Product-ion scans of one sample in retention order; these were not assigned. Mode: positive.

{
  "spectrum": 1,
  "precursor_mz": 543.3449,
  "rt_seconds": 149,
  "peakList": {"104.1079": 83,"162.9464": 21,"240.0995": 23,"341.3063": 37,"447.2876": 28,"459.2219": 36,"506.2881": 34,"506.3591": 152,"513.8064": 59,"543.3452": 999}
}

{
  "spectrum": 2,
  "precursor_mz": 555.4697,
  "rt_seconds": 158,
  "peakList": {"59.0623": 277,"223.0640": 126,"268.0045": 93,"355.0663": 152,"356.0708": 365,"371.1037": 139,"372.1002": 464,"497.2782": 999,"497.3444": 116,"555.4697": 955}
}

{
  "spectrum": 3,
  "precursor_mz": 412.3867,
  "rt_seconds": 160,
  "peakList": {"59.0625": 604,"100.1133": 40,"150.0289": 25,"217.0200": 169,"218.0208": 141,"232.9793": 79,"293.0028": 77,"352.0472": 37,"395.4030": 27,"412.3900": 999}
}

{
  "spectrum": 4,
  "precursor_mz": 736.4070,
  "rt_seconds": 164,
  "peakList": {"83.0875": 9,"100.1137": 111,"637.3168": 10,"734.0461": 6,"736.4074": 999}
}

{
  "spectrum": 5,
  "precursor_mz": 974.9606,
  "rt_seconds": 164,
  "peakList": {"581.2429": 165,"637.3035": 999,"638.3083": 127,"639.3110": 98,"640.3087": 43,"654.3345": 164,"656.3410": 45,"659.2865": 705,"966.4340": 36,"974.9614": 526}
}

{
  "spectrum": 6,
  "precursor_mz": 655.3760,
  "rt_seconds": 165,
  "peakList": {"337.0244": 29,"393.0862": 29,"394.0897": 24,"470.1201": 19,"525.1787": 52,"526.1827": 122,"581.2409": 116,"582.2438": 406,"637.3035": 58,"638.3049": 999}
}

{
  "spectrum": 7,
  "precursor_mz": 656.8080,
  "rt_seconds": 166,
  "peakList": {"527.1830": 91,"581.2422": 189,"582.2466": 108,"583.2465": 392,"637.3031": 495,"638.3060": 58,"639.3086": 999,"640.3123": 154,"654.3257": 63,"656.8090": 107}
}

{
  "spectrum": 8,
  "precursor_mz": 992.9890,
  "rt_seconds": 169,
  "peakList": {"356.3477": 34,"581.2374": 202,"581.2636": 29,"637.3029": 999,"654.3360": 195,"659.3007": 31,"695.3516": 646,"932.7252": 73,"933.2438": 73,"992.9999": 56}
}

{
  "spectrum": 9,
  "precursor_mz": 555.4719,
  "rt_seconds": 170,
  "peakList": {"59.0630": 242,"223.0665": 32,"267.0028": 49,"282.0498": 29,"355.0665": 56,"356.0708": 90,"371.1002": 80,"372.1029": 146,"497.2834": 31,"555.4717": 999}
}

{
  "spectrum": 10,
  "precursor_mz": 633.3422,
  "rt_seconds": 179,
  "peakList": {"59.0635": 95,"283.1414": 13,"299.1343": 12,"335.1893": 19,"353.1968": 10,"453.1771": 16,"491.2025": 11,"513.3277": 17,"536.0073": 18,"633.3422": 999}
}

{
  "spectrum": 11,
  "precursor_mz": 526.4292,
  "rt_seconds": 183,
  "peakList": {"89.0614": 40,"133.0854": 109,"177.1120": 86,"184.0713": 108,"186.0757": 33,"327.2015": 346,"491.4154": 40,"508.3643": 85,"509.4080": 85,"526.4312": 999}
}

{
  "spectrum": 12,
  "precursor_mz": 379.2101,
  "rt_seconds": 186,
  "peakList": {"149.0225": 704,"195.0422": 242,"196.9421": 216,"214.9546": 999,"217.0152": 323,"256.9641": 236,"258.9646": 184,"275.0127": 217,"296.9491": 181,"318.9811": 170}
}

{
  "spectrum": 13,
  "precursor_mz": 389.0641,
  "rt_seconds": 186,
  "peakList": {"116.9679": 274,"134.9776": 46,"152.9880": 17,"195.0355": 999,"329.0107": 19,"371.0531": 216,"389.0642": 68}
}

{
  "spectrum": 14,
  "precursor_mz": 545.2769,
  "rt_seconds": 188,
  "peakList": {"131.0252": 25,"165.0317": 87,"183.0420": 207,"229.0042": 416,"321.2423": 11,"327.1581": 23,"379.1097": 128,"427.0085": 13,"435.1692": 999,"545.2797": 416}
}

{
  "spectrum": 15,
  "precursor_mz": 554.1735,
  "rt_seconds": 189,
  "peakList": {"207.0318": 82,"223.0649": 238,"267.0002": 251,"281.0549": 238,"297.0788": 80,"355.0688": 615,"371.1006": 999,"519.1311": 60,"537.1550": 92,"554.1711": 212}
}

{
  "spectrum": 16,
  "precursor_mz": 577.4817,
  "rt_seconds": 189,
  "peakList": {"195.0369": 96,"279.2235": 71,"391.3489": 63,"517.3408": 48,"517.3600": 48,"523.4515": 49,"541.4700": 99,"559.4730": 793,"559.5112": 75,"577.4781": 999}
}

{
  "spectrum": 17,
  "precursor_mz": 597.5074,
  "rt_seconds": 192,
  "peakList": {"59.0622": 64,"165.0909": 999,"281.2460": 41,"403.3561": 67,"404.3591": 166,"429.3717": 443,"544.4794": 79,"562.4915": 254,"579.4958": 122,"580.5082": 79}
}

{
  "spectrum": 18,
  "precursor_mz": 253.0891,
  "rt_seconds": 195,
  "peakList": {"59.0626": 406,"88.9377": 33,"114.9529": 17,"116.9680": 668,"134.9786": 44,"152.9884": 23,"195.0360": 999,"253.0895": 135}
}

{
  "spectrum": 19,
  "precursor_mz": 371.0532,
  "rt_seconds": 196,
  "peakList": {"59.0641": 156,"116.9680": 510,"195.0368": 838,"266.9940": 158,"268.2631": 178,"268.9502": 116,"310.9880": 21,"329.0094": 252,"355.0648": 23,"371.0540": 999}
}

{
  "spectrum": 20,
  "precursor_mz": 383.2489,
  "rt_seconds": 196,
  "peakList": {"323.2266": 999,"324.2267": 22,"324.2369": 21,"341.2374": 204}
}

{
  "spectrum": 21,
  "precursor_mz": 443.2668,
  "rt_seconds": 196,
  "peakList": {"309.2094": 299,"323.2259": 999,"324.2289": 23,"327.2253": 64,"341.2384": 207,"383.2480": 240,"383.2774": 19,"401.2552": 35,"443.2652": 304}
}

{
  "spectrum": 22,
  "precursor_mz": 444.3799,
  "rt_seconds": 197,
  "peakList": {"59.0628": 108,"100.1131": 59,"309.2131": 122,"310.2126": 311,"311.2936": 207,"323.2258": 319,"324.2293": 999,"342.2390": 340,"384.2500": 321,"402.2575": 64}
}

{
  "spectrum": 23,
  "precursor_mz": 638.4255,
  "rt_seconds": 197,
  "peakList": {"59.0627": 326,"292.9998": 19,"354.1798": 21,"504.2521": 43,"517.2590": 48,"518.2573": 126,"526.1743": 46,"578.2791": 57,"582.2468": 72,"638.4258": 999}
}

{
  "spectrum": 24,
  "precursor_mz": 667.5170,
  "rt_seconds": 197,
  "peakList": {"309.2117": 230,"323.2260": 636,"327.2210": 45,"341.2365": 163,"382.2633": 17,"383.2484": 79,"401.2607": 21,"607.4955": 549,"625.4960": 38,"667.5195": 999}
}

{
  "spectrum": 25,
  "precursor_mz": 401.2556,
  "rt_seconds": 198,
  "peakList": {"59.0623": 95,"141.0486": 154,"240.2333": 277,"289.0709": 470,"301.1411": 116,"323.2275": 999,"341.2437": 537}
}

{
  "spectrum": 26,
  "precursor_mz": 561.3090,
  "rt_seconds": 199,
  "peakList": {"217.0185": 999,"367.2783": 157,"367.3031": 11,"501.2558": 25,"501.2789": 55,"519.2769": 62,"537.2959": 13,"543.4736": 26,"561.3102": 280}
}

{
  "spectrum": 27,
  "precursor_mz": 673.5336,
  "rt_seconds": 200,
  "peakList": {"329.2429": 999,"367.2821": 182,"389.2586": 43,"389.2788": 15,"613.4080": 14,"613.5017": 43,"613.5349": 19,"631.5056": 27,"637.4547": 15,"673.5325": 691}
}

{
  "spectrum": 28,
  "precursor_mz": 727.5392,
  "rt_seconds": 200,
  "peakList": {"309.2090": 171,"323.2247": 244,"327.2214": 32,"341.2368": 64,"383.2500": 109,"443.2681": 225,"607.4938": 277,"667.5162": 999,"668.5167": 27,"727.5432": 105}
}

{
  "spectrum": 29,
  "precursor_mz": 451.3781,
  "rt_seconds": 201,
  "peakList": {"59.0626": 116,"195.0350": 19,"331.2274": 15,"369.2834": 20,"389.2658": 14,"391.2495": 11,"393.8942": 11,"433.3846": 19,"434.2115": 18,"451.3766": 999}
}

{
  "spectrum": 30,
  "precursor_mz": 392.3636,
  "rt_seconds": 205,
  "peakList": {"59.0626": 999,"149.0222": 288,"150.0259": 228,"167.0305": 60,"204.1958": 38,"205.2035": 41,"234.2066": 94,"250.2003": 35,"351.3066": 172,"392.3674": 500}
}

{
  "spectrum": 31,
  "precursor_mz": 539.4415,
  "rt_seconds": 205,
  "peakList": {"59.0629": 299,"116.9680": 24,"195.0359": 268,"217.0188": 9,"323.2330": 46,"419.2098": 59,"454.1803": 21,"479.2776": 21,"522.4176": 15,"539.4402": 999}
}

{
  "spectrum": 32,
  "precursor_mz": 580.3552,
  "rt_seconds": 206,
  "peakList": {"100.1121": 49,"116.9683": 112,"134.9789": 14,"184.0821": 23,"195.0360": 999,"219.1743": 13,"506.3670": 15,"524.3861": 33,"562.4894": 32,"580.3560": 183}
}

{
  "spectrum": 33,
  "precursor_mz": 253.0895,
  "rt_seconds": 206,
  "peakList": {"59.0630": 381,"88.9381": 38,"114.9531": 31,"116.9681": 771,"134.9780": 67,"152.9883": 33,"195.0357": 999,"253.0894": 88}
}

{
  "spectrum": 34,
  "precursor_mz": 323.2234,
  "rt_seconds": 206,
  "peakList": {"79.0539": 13,"98.9753": 212,"129.0993": 17,"153.0592": 54,"158.9982": 147,"262.9740": 106,"304.8954": 76,"323.2264": 999}
}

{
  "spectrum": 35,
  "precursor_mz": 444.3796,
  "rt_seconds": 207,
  "peakList": {"59.0627": 999,"310.2236": 17,"311.2849": 40,"311.2993": 11,"323.2233": 29,"324.2266": 100,"342.2332": 27,"384.2384": 32,"384.2550": 37,"444.3810": 880}
}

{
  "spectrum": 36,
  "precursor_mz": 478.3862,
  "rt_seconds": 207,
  "peakList": {"140.0690": 17,"164.0703": 49,"176.0743": 40,"195.0372": 152,"266.9952": 26,"414.3697": 66,"424.3464": 17,"442.3690": 111,"460.3731": 355,"478.3892": 999}
}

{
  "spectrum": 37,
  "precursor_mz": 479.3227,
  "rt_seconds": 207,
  "peakList": {"59.0636": 397,"165.0739": 19,"195.0419": 21,"383.2446": 89,"415.3687": 93,"443.3747": 256,"461.1852": 33,"461.3761": 261,"479.3252": 999}
}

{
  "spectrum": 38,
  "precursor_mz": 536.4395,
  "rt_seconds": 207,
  "peakList": {"59.0628": 61,"281.0498": 149,"414.3697": 59,"415.0436": 103,"442.3680": 113,"460.3771": 216,"478.3887": 999,"503.0978": 97,"519.4445": 44,"536.4419": 751}
}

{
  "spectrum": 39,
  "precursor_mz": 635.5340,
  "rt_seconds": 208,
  "peakList": {"59.0632": 136,"195.0315": 34,"237.0765": 111,"355.2123": 61,"355.2336": 30,"373.2221": 31,"575.4239": 39,"582.3391": 19,"600.4899": 79,"635.5302": 999}
}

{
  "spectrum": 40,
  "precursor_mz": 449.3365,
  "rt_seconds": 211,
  "peakList": {"59.0628": 910,"195.0349": 75,"207.1011": 21,"356.0716": 28,"367.2771": 28,"389.2581": 22,"393.0703": 22,"449.3380": 999}
}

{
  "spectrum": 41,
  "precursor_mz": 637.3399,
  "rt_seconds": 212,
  "peakList": {"165.0303": 29,"297.1257": 25,"353.1888": 109,"393.0868": 15,"517.2457": 18,"525.1833": 15,"525.2104": 38,"581.2715": 185,"628.9536": 22,"637.3390": 999}
}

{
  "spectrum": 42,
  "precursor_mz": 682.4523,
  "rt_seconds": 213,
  "peakList": {"59.0623": 106,"323.2255": 24,"493.2026": 30,"497.2698": 30,"525.2264": 23,"581.2838": 65,"622.3438": 68,"637.3443": 216,"665.4536": 105,"682.4506": 999}
}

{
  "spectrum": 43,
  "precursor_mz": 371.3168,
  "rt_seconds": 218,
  "peakList": {"59.0634": 641,"116.9675": 514,"195.0348": 999,"195.0552": 105,"268.2616": 149,"268.9518": 206,"309.2784": 177,"311.0000": 217,"329.0056": 396,"353.0471": 181}
}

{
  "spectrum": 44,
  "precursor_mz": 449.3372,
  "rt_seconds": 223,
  "peakList": {"59.0631": 999,"83.0502": 20,"153.1237": 17,"195.0319": 19,"254.9959": 14,"279.2300": 103,"284.9807": 15,"449.3384": 959}
}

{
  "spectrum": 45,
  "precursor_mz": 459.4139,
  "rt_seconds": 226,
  "peakList": {"59.0633": 533,"100.1140": 64,"106.0476": 46,"301.1320": 58,"325.2268": 135,"341.2457": 61,"401.1852": 67,"441.3470": 47,"442.2666": 117,"459.4091": 999}
}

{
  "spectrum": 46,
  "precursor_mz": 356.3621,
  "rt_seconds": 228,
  "peakList": {"59.0626": 999,"161.0998": 86,"177.0913": 93,"191.1066": 58,"249.1863": 202,"253.1391": 95,"321.1715": 35,"321.3106": 28,"339.2362": 57,"339.3281": 78}
}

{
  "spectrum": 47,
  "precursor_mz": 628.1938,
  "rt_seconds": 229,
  "peakList": {"223.0639": 239,"266.9965": 198,"281.0521": 290,"341.0269": 130,"355.0700": 962,"371.1019": 999,"429.0944": 216,"445.1280": 212,"593.1526": 161,"628.1971": 599}
}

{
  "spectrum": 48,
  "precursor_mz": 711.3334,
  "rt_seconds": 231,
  "peakList": {"59.0632": 106,"59.0716": 16,"100.1152": 15,"517.3413": 63,"517.3667": 47,"711.3340": 999}
}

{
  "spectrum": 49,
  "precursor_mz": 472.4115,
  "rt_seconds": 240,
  "peakList": {"59.0631": 842,"409.3982": 359,"412.1432": 169,"413.2448": 68,"413.2664": 450,"419.3417": 68,"437.3950": 151,"455.2432": 106,"455.2797": 71,"472.4156": 999}
}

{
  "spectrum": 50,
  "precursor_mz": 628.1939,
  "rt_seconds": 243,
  "peakList": {"223.0640": 242,"266.9988": 164,"281.0497": 211,"297.0821": 91,"341.0182": 185,"355.0693": 873,"371.1004": 999,"429.0858": 149,"445.1201": 248,"628.1932": 563}
}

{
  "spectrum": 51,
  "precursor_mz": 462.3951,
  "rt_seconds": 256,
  "peakList": {"151.0760": 76,"165.0910": 113,"166.0863": 114,"203.1075": 137,"403.3551": 103,"420.3535": 83,"427.3605": 149,"444.3835": 999,"445.3643": 202,"462.3904": 899}
}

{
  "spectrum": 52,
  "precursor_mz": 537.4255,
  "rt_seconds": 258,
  "peakList": {"59.0628": 252,"195.0359": 34,"281.0533": 35,"282.0494": 16,"315.3034": 9,"337.2096": 12,"451.3258": 7,"495.3704": 14,"504.1065": 15,"537.4263": 999}
}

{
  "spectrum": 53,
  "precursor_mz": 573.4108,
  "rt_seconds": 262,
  "peakList": {"59.0624": 173,"195.0351": 89,"351.2654": 22,"425.2300": 49,"467.2377": 52,"469.2139": 24,"515.2635": 29,"520.4836": 40,"556.4633": 26,"573.4088": 999}
}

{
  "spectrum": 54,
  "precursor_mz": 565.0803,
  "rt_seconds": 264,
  "peakList": {"116.9707": 28,"195.0363": 327,"268.9502": 56,"310.9958": 30,"329.0084": 133,"353.0417": 59,"361.2521": 30,"371.0541": 999,"427.2983": 24,"485.3362": 23}
}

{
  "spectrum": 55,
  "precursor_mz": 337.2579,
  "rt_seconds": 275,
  "peakList": {"59.0615": 299,"201.0455": 108,"258.9561": 41,"277.0209": 127,"279.0943": 999,"303.3052": 44,"337.2613": 93}
}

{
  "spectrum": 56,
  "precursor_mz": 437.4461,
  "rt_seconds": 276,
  "peakList": {"55.0574": 29,"83.0872": 92,"98.9751": 35,"100.1127": 999,"375.2776": 69,"376.2899": 69,"377.2918": 388,"395.3003": 66,"395.3339": 27,"437.4491": 300}
}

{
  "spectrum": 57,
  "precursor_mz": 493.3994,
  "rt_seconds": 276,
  "peakList": {"59.0633": 999,"156.1492": 45,"363.1681": 68,"420.2523": 73,"433.0284": 296,"476.3112": 155,"493.4022": 672}
}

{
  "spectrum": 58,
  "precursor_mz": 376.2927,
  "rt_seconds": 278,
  "peakList": {"85.1061": 6,"256.9649": 123,"267.2664": 10,"315.9958": 87,"341.3013": 131,"359.3177": 97,"376.2910": 999}
}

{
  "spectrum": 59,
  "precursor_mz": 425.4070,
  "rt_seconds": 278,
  "peakList": {"70.0698": 43,"88.0768": 999,"133.0853": 45,"408.3345": 170,"425.4074": 344}
}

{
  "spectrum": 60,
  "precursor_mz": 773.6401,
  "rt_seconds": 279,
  "peakList": {"184.0734": 103,"376.2864": 98,"394.2976": 39,"419.3127": 44,"435.3434": 32,"435.4102": 25,"436.3109": 999,"436.3517": 34,"614.4910": 20,"773.6404": 460}
}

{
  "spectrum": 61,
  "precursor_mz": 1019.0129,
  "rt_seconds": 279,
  "peakList": {"343.3468": 26,"344.3507": 999,"679.5324": 14,"681.4045": 12,"681.6834": 722,"1019.0139": 121}
}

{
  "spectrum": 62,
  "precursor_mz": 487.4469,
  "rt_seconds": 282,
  "peakList": {"59.0631": 606,"165.0934": 40,"195.0388": 59,"232.9813": 68,"270.2459": 81,"427.0067": 245,"427.2460": 74,"445.3607": 251,"469.3526": 39,"487.4465": 999}
}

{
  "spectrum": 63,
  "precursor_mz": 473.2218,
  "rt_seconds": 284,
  "peakList": {"147.0212": 121,"147.1175": 41,"165.0318": 47,"210.9923": 31,"229.0030": 46,"305.0344": 52,"361.0970": 115,"361.1941": 23,"417.1598": 999,"473.2218": 397}
}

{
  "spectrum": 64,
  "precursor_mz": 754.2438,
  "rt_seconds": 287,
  "peakList": {"417.1624": 78,"509.1787": 72,"621.3018": 111,"621.3168": 240,"622.3154": 121,"650.3254": 97,"694.3651": 217,"698.1729": 151,"713.2528": 68,"754.2523": 999}
}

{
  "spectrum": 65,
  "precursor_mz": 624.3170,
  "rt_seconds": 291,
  "peakList": {"223.0516": 24,"224.0550": 27,"280.1194": 24,"455.1262": 48,"456.1324": 40,"511.1912": 112,"512.1910": 153,"567.2534": 39,"568.2567": 143,"624.3197": 999}
}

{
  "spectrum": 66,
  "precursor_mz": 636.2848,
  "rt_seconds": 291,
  "peakList": {"184.0688": 86,"337.1552": 232,"589.2651": 51,"619.2792": 105,"619.3064": 394,"621.3185": 999}
}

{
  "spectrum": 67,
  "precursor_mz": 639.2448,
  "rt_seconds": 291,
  "peakList": {"335.1784": 77,"336.1821": 94,"453.1236": 85,"454.1277": 116,"509.1862": 202,"510.1891": 326,"565.2490": 95,"566.2510": 379,"621.3114": 97,"622.3128": 999}
}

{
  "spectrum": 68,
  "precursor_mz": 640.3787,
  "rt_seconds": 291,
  "peakList": {"223.0529": 33,"336.1815": 38,"454.1281": 55,"455.1300": 62,"510.1896": 147,"511.1924": 266,"566.2522": 68,"567.2551": 251,"622.3136": 55,"623.3160": 999}
}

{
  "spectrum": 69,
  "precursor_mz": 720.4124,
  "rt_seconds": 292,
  "peakList": {"83.0874": 8,"100.1133": 97,"184.0734": 70,"185.0746": 8,"464.3275": 6,"509.1855": 8,"565.2526": 7,"621.3157": 101,"702.5809": 7,"720.4155": 999}
}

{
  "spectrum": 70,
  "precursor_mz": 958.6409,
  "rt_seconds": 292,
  "peakList": {"335.1758": 14,"338.3436": 64,"453.1223": 15,"509.1889": 87,"565.2452": 110,"621.3113": 999,"958.6481": 437}
}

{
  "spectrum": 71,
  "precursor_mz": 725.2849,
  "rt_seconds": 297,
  "peakList": {"643.2915": 999,"643.3525": 16,"665.3398": 22,"684.2249": 180,"684.2452": 66}
}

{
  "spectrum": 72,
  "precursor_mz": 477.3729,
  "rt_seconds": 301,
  "peakList": {"59.0626": 809,"195.0259": 29,"223.0516": 46,"239.1414": 40,"305.0390": 27,"335.1794": 76,"361.0825": 29,"364.1786": 30,"417.1562": 215,"477.3727": 999}
}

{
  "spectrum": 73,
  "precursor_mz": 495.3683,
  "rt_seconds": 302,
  "peakList": {"123.0446": 15,"125.0602": 105,"153.0553": 205,"157.0543": 19,"169.0480": 51,"363.3278": 37,"375.3305": 40,"381.3490": 20,"419.3529": 999,"495.3663": 631}
}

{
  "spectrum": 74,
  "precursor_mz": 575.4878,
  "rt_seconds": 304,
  "peakList": {"59.0644": 15,"195.0338": 15,"292.2044": 43,"421.4192": 20,"515.3244": 12,"540.4476": 18,"558.4597": 999}
}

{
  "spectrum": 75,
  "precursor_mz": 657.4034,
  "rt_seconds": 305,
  "peakList": {"116.9682": 86,"195.0351": 999,"384.2499": 28,"468.3600": 18,"468.3923": 50,"558.4530": 53,"592.3824": 26,"597.4146": 29,"639.4614": 21,"640.4414": 65}
}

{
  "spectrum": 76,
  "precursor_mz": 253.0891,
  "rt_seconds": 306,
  "peakList": {"59.0631": 434,"88.9373": 29,"114.9529": 31,"116.9684": 734,"134.9781": 48,"152.9891": 30,"195.0366": 999,"196.0712": 10,"223.1157": 13,"253.0904": 113}
}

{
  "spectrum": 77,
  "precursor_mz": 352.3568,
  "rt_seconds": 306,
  "peakList": {"146.8711": 95,"148.8888": 102,"232.9833": 460,"250.9914": 198,"292.0220": 140,"293.0063": 287,"311.0149": 92,"335.2111": 51,"335.3345": 208,"352.3587": 999}
}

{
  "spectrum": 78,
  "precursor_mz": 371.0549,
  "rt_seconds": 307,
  "peakList": {"59.0634": 269,"116.9681": 343,"195.0357": 760,"267.0046": 46,"268.9576": 135,"292.9985": 157,"310.9990": 144,"329.0094": 82,"353.0409": 64,"371.0520": 999}
}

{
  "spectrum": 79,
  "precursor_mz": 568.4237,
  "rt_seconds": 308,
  "peakList": {"133.0978": 73,"197.1339": 62,"227.1412": 38,"428.3816": 39,"476.3739": 147,"486.3476": 61,"486.3613": 79,"551.3850": 50,"551.4703": 45,"568.4320": 999}
}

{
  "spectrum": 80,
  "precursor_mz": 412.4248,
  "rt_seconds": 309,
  "peakList": {"59.0630": 999,"100.1116": 99,"217.0181": 538,"218.0214": 340,"232.9870": 341,"293.0067": 685,"311.0217": 175,"352.0385": 432,"395.2780": 211,"412.4268": 914}
}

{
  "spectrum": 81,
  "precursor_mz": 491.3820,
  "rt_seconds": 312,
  "peakList": {"59.0629": 411,"100.1142": 25,"195.0389": 70,"432.3707": 104,"491.3805": 999}
}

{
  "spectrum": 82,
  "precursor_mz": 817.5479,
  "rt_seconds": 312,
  "peakList": {"163.1116": 67,"219.1737": 160,"576.2695": 147,"632.3387": 193,"688.4000": 436,"713.4890": 63,"744.4513": 96,"759.5684": 90,"800.5168": 75,"817.5557": 999}
}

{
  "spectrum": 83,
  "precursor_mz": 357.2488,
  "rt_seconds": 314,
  "peakList": {"118.9217": 60,"162.9473": 295,"180.9534": 43,"222.0243": 57,"236.2380": 136,"236.9743": 40,"239.1393": 44,"340.3435": 65,"348.2453": 470,"357.2488": 999}
}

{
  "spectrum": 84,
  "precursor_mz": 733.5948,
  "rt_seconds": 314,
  "peakList": {"184.0733": 362,"675.5424": 999,"733.5940": 136}
}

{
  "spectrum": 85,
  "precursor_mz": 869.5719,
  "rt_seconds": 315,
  "peakList": {"184.0730": 227,"657.5275": 13,"675.5421": 999,"697.5223": 13,"869.5735": 222}
}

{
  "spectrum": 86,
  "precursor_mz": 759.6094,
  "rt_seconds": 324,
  "peakList": {"184.0736": 287,"683.5476": 15,"701.5605": 999}
}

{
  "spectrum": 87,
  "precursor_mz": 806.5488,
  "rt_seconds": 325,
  "peakList": {"184.0737": 194,"438.2286": 19,"606.4045": 26,"621.4329": 26,"650.4458": 33,"661.4646": 177,"690.4739": 35,"724.5464": 55,"748.5485": 112,"806.5562": 999}
}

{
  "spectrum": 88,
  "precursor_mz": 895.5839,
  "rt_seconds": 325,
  "peakList": {"184.0739": 188,"701.5590": 999,"723.5406": 11,"895.5906": 185}
}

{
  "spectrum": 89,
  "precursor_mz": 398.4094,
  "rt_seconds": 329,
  "peakList": {"59.0627": 999,"59.0895": 12,"149.0180": 12,"340.3561": 103,"398.4118": 298}
}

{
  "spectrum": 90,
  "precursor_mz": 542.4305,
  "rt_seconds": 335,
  "peakList": {"114.0679": 357,"222.9892": 49,"225.0053": 43,"235.0275": 15,"243.0154": 37,"253.0347": 15,"469.3622": 31,"507.3358": 151,"507.3618": 32,"542.4304": 999}
}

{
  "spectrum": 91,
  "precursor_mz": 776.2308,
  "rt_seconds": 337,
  "peakList": {"184.0728": 639,"281.0519": 189,"355.0705": 582,"371.1011": 502,"429.0890": 283,"445.1190": 260,"503.1079": 165,"717.4354": 214,"741.1950": 156,"776.2386": 999}
}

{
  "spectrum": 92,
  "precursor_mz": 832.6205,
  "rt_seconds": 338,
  "peakList": {"184.0710": 177,"222.0856": 14,"429.3714": 15,"647.4434": 25,"653.4622": 13,"676.4575": 22,"687.4594": 16,"712.5417": 25,"772.5561": 17,"774.5610": 999}
}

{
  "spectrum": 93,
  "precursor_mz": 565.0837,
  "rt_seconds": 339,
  "peakList": {"116.9691": 25,"195.0360": 241,"268.9495": 23,"294.9991": 10,"310.9918": 42,"329.0066": 132,"353.0446": 40,"371.0540": 999,"565.0836": 111}
}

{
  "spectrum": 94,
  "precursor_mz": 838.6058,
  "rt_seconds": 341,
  "peakList": {"184.0728": 141,"570.4605": 14,"577.5161": 35,"578.5209": 137,"694.4521": 14,"753.5236": 80,"780.5501": 999,"838.6057": 225}
}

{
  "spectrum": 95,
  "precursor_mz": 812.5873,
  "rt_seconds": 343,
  "peakList": {"184.0742": 137,"219.1738": 25,"627.5356": 48,"752.5237": 23,"754.5384": 999,"812.5873": 353}
}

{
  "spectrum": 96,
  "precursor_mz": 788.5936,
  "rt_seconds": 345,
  "peakList": {"184.0733": 151,"730.5380": 999,"788.5929": 211}
}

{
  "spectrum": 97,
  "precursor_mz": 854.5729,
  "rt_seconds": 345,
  "peakList": {"184.0737": 161,"577.5192": 334,"837.5423": 31,"854.5695": 999}
}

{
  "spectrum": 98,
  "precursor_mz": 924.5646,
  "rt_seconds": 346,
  "peakList": {"184.0733": 108,"730.5391": 999,"924.5669": 272}
}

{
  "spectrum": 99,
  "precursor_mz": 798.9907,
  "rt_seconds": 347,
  "peakList": {"184.0722": 537,"217.0160": 416,"387.2977": 54,"393.0461": 54,"411.0459": 999,"587.0613": 44,"605.0837": 201,"738.5504": 99,"781.0640": 76}
}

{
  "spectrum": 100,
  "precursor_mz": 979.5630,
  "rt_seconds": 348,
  "peakList": {"116.9683": 40,"117.9741": 10,"134.9807": 14,"195.0362": 999,"196.0404": 110,"785.5859": 17,"806.4907": 18,"806.5369": 26,"979.5617": 707}
}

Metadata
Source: Homo sapiens
Method: positive mode QTOF
Material: fasted plasma
Clinical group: bipolar disorder (type I)
Data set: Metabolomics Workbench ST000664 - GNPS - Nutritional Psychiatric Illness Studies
